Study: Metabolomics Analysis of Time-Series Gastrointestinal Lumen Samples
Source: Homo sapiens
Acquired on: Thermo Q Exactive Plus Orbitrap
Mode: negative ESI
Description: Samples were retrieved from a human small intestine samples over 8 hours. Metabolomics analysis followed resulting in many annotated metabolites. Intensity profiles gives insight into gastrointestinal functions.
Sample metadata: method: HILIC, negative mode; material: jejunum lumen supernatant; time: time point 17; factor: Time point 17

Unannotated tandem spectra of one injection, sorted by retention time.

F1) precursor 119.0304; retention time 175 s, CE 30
63.0043 43
71.0124 8
76.9180 8
119.0306 100

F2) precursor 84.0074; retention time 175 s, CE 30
52.8305 95
61.6604 81
82.1462 100

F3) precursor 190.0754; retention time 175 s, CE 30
57.0558 1
63.0653 1
66.9816 1
71.0123 2
100.0436 8
113.9053 1
116.0384 63
117.0343 1
172.0644 1
182.0984 1
190.0754 100

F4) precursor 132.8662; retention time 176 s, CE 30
62.0376 2
82.9573 2
84.9803 2
132.8661 100

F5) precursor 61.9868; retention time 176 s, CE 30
61.9867 100

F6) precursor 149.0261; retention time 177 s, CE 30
55.9037 70
55.9306 68
57.9915 71
60.0759 75
61.9226 73
68.9161 64
81.0116 68
82.1087 74
89.8689 89
98.0130 73
107.0700 77
108.9878 77
127.1490 75
129.0137 74
133.9981 84
134.1040 100
134.8507 87
149.0259 78

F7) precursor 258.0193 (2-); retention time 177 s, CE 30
64.0857 4
72.7702 4
79.9557 100
83.8724 3
139.2945 4
152.5378 4
202.6803 5
210.5287 84
211.0314 8
218.0403 32
218.5433 4
219.8438 15
221.8412 24
258.0193 74
421.0573 5
435.0721 6
436.0807 7

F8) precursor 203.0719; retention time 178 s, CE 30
85.0276 4
103.0384 7
117.0350 8
129.0346 18
203.0717 100

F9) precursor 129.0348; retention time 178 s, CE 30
53.6176 16
64.1135 19
73.1734 16
95.2494 16
129.0351 100

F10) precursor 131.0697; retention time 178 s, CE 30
85.0642 42
87.0435 100
131.0696 9

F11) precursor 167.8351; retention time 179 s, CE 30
65.9266 1
126.0287 2
132.8661 100
167.8351 22

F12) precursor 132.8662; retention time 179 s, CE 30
75.8853 2
124.0188 2
132.8662 100

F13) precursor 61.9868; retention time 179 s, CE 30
61.9867 100

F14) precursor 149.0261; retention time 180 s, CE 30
76.4295 89
86.2182 79
89.8324 92
90.6174 90
96.4758 93
102.9392 85
108.7267 86
126.0415 100

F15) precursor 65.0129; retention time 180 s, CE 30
64.0050 2
64.9442 1
65.0129 100

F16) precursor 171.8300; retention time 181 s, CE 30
91.0956 2
99.9244 3
115.9192 4
134.8637 95
136.8612 100
156.8573 2
171.8298 43

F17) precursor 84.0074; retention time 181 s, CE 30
50.3049 79
75.4626 95
79.1631 100

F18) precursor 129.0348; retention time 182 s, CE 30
53.4756 20
57.5448 20
107.9762 21
129.0352 100

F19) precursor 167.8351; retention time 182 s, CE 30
132.8661 100
167.8351 21

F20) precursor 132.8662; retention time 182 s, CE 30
64.4225 2
71.7567 1
72.8032 1
82.1146 1
112.8557 2
132.8661 100

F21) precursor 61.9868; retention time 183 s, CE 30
61.9867 100

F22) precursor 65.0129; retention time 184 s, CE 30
64.0050 2
64.9445 1
65.0129 100

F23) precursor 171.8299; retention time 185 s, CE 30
51.1463 2
132.8069 2
134.8636 100
136.8611 98
155.2062 2
171.8299 45

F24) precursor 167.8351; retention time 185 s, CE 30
132.8661 100
167.8351 21

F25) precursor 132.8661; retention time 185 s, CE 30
55.0709 2
56.8129 2
58.2640 2
61.6429 2
76.1172 1
129.6340 2
132.8661 100

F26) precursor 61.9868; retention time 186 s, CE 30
61.9868 100

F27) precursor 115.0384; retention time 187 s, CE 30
51.6465 100
73.5873 88
74.9088 80

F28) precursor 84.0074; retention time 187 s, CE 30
57.2787 93
61.6148 92
64.0912 100
72.3252 90

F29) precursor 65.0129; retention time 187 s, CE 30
64.0051 2
65.0129 100

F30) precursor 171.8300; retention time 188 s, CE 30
59.0531 2
118.1271 2
134.8637 92
136.8612 100
171.8298 38
